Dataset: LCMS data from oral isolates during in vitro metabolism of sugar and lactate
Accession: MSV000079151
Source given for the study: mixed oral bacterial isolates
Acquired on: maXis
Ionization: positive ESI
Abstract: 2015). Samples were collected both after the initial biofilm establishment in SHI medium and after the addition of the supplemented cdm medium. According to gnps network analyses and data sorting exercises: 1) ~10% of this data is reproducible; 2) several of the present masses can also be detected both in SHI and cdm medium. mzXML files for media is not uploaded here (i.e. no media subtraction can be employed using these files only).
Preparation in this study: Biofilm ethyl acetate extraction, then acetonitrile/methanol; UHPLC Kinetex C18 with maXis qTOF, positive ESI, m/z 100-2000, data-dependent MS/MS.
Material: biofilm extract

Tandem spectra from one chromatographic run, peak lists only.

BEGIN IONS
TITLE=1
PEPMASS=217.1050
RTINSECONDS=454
97.9901 10
127.0629 12
134.0825 12
135.1053 9
137.0205 13
149.0206 14
165.9271 12
170.0723 6
183.1138 11
188.1462 8
217.1040 100
END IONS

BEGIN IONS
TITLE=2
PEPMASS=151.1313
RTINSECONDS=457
106.0657 5
120.0799 7
132.0044 4
134.0966 30
135.1039 100
136.1074 15
137.1101 3
151.1313 15
END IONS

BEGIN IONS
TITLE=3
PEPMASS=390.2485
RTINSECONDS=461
146.0665 51
156.1419 44
164.9339 45
184.0036 49
214.1251 49
242.0650 65
243.9420 43
257.0665 51
260.9387 57
260.9902 55
289.8978 52
291.0408 48
317.2709 49
320.9719 50
329.0120 55
338.9940 45
339.9931 61
340.0629 48
349.0030 100
354.8489 50
357.4404 43
360.0053 54
END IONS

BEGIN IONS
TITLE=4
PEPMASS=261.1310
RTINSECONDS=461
110.1044 5
111.9666 8
113.0728 7
119.9659 13
131.0829 9
142.9778 7
143.0826 11
157.0958 6
175.0315 6
175.1526 5
177.0224 10
194.0945 7
203.1393 8
215.0960 8
222.1832 6
238.9417 7
243.2121 6
259.1064 6
259.1639 25
261.1302 100
END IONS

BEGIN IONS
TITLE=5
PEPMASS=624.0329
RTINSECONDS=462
393.9691 4
455.9826 4
477.9882 5
540.0059 12
558.0157 4
622.0295 100
624.0310 3
END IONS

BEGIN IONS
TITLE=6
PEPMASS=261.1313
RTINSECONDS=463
122.0192 9
151.0780 9
153.9290 7
172.1184 9
175.0341 9
178.0379 8
179.9684 6
180.9281 6
200.0310 7
200.9271 5
203.0484 9
203.8660 7
213.0140 6
215.0900 7
220.0182 7
220.9346 8
239.0435 8
244.1253 7
245.1526 7
251.1183 8
259.1664 21
261.1299 100
END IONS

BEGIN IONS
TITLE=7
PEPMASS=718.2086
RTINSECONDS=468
356.1396 7
411.0766 6
511.1431 7
526.1516 6
529.1602 7
554.1409 7
571.1637 8
572.1478 42
573.1504 32
573.2154 7
586.1719 10
587.1656 10
598.1279 7
611.1646 6
614.1595 100
615.1569 49
616.1689 14
618.1889 13
632.1624 7
652.7542 6
654.1295 7
674.1778 8
END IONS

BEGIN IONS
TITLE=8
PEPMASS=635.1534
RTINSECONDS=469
248.8935 10
278.9795 9
388.0650 9
474.4803 10
491.0525 12
495.5345 10
502.1263 8
528.1604 10
557.1531 37
558.1656 13
566.6577 11
598.1618 9
600.2615 9
614.1990 12
616.1783 100
617.1774 37
618.1390 9
618.1797 14
624.1776 9
632.1686 21
633.1703 22
635.1547 66
END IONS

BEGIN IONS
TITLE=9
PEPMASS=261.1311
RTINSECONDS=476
100.9915 11
101.9498 12
134.1009 17
134.9989 12
136.9786 8
144.0865 9
172.1184 11
174.0429 7
186.9225 7
189.9248 13
193.9946 7
194.9466 12
198.9123 10
219.1133 7
219.1781 9
220.0481 10
223.0251 8
224.1351 12
243.1127 10
259.1698 13
259.2793 10
261.1299 100
END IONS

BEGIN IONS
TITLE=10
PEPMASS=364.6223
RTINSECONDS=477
161.0667 79
167.9971 83
168.9322 72
170.0853 64
213.1099 100
221.1044 68
222.1136 59
228.1142 69
229.1165 60
252.1244 59
277.0781 86
281.1194 66
283.0832 68
289.1019 68
290.0332 70
318.1187 71
321.8924 60
323.0288 71
334.8822 72
343.8681 68
349.2811 67
362.1969 59
END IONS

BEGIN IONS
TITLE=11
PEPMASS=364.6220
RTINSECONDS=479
136.0206 37
165.9808 36
166.9823 42
203.9114 37
214.0959 42
216.1186 44
221.1107 100
222.1168 36
228.1062 48
230.1940 37
240.1120 39
242.1207 52
242.7869 40
251.1170 83
274.9785 40
281.1210 41
283.1033 46
319.1097 44
322.0745 37
325.1247 44
331.0256 37
350.1519 35
END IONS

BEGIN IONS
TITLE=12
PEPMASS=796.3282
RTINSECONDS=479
216.1391 6
311.8738 6
396.3616 5
451.5203 6
477.8590 8
481.2191 6
557.1613 10
570.9200 8
614.1858 10
616.1765 100
617.1796 38
617.2459 6
618.1814 16
619.1754 6
620.1864 7
620.4194 5
625.3118 6
626.1880 6
723.4587 7
728.0804 5
731.9627 6
746.1486 5
END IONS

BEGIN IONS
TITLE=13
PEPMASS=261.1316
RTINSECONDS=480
120.0509 10
135.0775 13
141.0189 10
156.9984 9
159.0750 13
161.0641 12
162.0051 11
163.0301 9
164.9568 10
169.1651 9
181.9226 11
185.1767 16
203.1395 18
207.0896 11
219.1014 11
219.2075 10
219.9831 14
220.9642 9
228.0912 15
228.9848 13
231.1824 9
261.1298 100
END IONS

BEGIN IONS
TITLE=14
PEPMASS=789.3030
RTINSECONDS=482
556.1572 3
557.1599 12
558.1677 6
614.1728 8
616.1766 100
617.1786 44
618.1778 12
END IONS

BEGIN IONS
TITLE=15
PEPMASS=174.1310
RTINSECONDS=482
104.0118 10
115.0345 9
118.0681 9
132.0050 8
132.0880 12
143.0563 6
149.0813 7
150.0147 9
152.9601 9
154.9331 7
155.0966 8
172.1628 9
174.1309 100
END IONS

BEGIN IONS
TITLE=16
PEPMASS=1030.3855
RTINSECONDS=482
414.0477 7
449.8009 7
495.0564 6
557.1507 7
565.9854 11
597.2084 7
614.1788 10
615.1950 10
616.1765 100
617.1821 69
618.1848 10
625.3318 9
628.1169 9
645.9130 8
651.1027 7
663.1476 11
674.2070 7
710.8226 7
915.6538 7
919.9708 8
968.1274 7
986.9061 7
END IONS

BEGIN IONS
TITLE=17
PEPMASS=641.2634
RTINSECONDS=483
202.9606 30
236.8789 26
239.0986 26
253.0934 26
266.9689 28
269.9526 29
279.0795 26
281.0968 35
323.0977 59
324.2891 62
344.1432 31
344.1821 25
355.1322 100
355.1677 27
356.1375 30
386.1897 28
450.1980 27
451.3938 29
482.7793 28
564.5851 33
609.2244 29
620.1968 27
END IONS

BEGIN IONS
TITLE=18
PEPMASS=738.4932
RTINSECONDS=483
303.1459 4
374.0106 3
437.1929 100
438.1970 36
439.2072 8
608.8547 3
616.1492 3
622.0419 3
644.0117 13
654.1122 3
656.1708 4
659.1207 3
672.1370 5
672.8283 4
701.1461 4
724.8249 4
END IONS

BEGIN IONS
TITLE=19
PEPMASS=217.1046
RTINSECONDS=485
118.0639 7
128.9881 9
145.1203 11
163.1572 11
174.9840 5
175.0561 11
178.0034 10
185.0985 9
186.9551 8
190.0290 8
195.1244 10
203.0371 7
217.1039 100
END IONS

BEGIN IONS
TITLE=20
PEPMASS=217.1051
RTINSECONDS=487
91.0565 9
101.9538 7
107.0456 8
111.9918 12
153.0216 7
156.0249 10
174.9866 8
192.9648 9
198.1803 5
199.0582 9
199.9887 9
217.1031 100
END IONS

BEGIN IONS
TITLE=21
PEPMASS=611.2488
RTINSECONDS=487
120.0421 15
330.1589 21
330.8518 15
369.1421 14
450.2029 21
475.0094 14
475.6906 22
476.1755 54
477.1757 15
494.6844 14
496.1503 24
498.1545 20
509.1030 15
528.9154 15
537.2166 15
544.8657 14
549.5398 16
555.1659 100
556.1783 64
557.1624 38
582.2485 17
611.2473 29
END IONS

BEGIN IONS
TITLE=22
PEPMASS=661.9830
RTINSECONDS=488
335.2027 14
367.8775 14
409.7823 14
427.4081 15
463.8417 15
468.7839 13
489.4750 13
512.8324 14
544.1413 15
557.1512 20
558.1718 21
559.1682 28
560.1671 16
563.1716 14
572.1285 13
616.1721 16
617.1785 100
618.1824 54
619.1791 21
633.8708 15
659.3655 20
659.9886 19
END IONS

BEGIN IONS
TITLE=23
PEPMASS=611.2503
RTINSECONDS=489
214.0872 35
253.0965 29
326.1303 30
344.1708 29
348.8015 32
373.1356 30
446.8722 27
448.1900 29
476.1765 30
477.1858 50
492.0498 27
496.2349 30
498.1501 31
498.1892 29
512.2062 25
555.1630 100
556.1696 37
557.1628 79
568.1166 27
568.4311 25
581.2137 26
611.2424 75
END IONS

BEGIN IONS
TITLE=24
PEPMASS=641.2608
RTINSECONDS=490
237.0962 44
249.1008 37
251.1214 42
268.0885 39
277.1007 44
281.0889 46
297.1258 37
309.1208 100
323.1054 42
327.1353 44
337.1075 67
341.1095 52
356.1290 39
401.1334 41
435.8178 48
479.0997 42
495.7251 38
549.0500 40
558.1765 38
580.7628 39
586.1468 37
641.2614 86
END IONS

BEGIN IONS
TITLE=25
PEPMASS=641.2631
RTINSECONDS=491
204.0621 32
245.0684 35
249.1008 32
265.0899 33
268.1113 35
277.0968 83
279.1125 35
281.0912 43
282.1005 32
295.1058 44
309.1211 96
373.1641 29
385.1030 32
401.1384 52
412.0132 34
480.4511 30
526.4514 32
552.1042 32
581.2274 47
582.0201 37
638.6852 30
641.2574 100
END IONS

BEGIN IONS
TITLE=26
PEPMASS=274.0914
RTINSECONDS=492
96.0805 25
97.0840 8
110.0947 10
130.9986 7
137.0811 6
138.1271 6
139.0595 9
139.1345 100
140.1422 57
141.1460 26
153.0603 7
164.0635 8
172.1178 24
175.1105 9
178.1177 8
194.1128 7
195.1050 11
204.9245 7
212.9589 7
219.0190 7
259.1351 6
274.0913 36
END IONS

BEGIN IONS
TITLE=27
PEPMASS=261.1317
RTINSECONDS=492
69.0865 7
131.0031 9
152.9134 5
157.0683 7
172.1211 6
182.9792 4
195.0022 4
198.9678 6
208.9152 6
217.1528 6
217.1880 4
219.0750 4
223.8760 6
224.8687 6
259.1610 6
259.2809 13
261.1297 100
END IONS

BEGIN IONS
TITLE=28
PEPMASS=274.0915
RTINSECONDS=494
96.0799 20
97.0849 4
110.0970 5
124.1132 5
138.1232 13
139.1356 100
140.1435 33
141.1466 11
155.1090 4
161.1200 5
172.1143 9
173.1277 5
190.9657 5
195.1055 9
196.1070 4
209.9981 5
211.1244 5
233.1110 6
239.1078 4
243.0704 5
244.0881 5
274.0879 21
END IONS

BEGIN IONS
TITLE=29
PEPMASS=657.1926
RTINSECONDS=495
557.1622 33
558.1665 13
614.1796 11
616.1746 100
617.1783 48
618.1796 17
END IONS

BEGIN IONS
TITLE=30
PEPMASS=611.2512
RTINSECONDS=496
162.0533 26
169.0098 30
212.9646 26
216.1479 24
221.0885 29
317.7851 38
374.1413 26
385.8298 26
411.1855 27
435.9924 27
438.8853 28
468.1680 33
496.1622 47
525.1553 25
532.5330 35
534.9836 33
555.1669 100
556.1400 53
557.1663 56
581.2377 38
597.2570 25
611.2581 27
END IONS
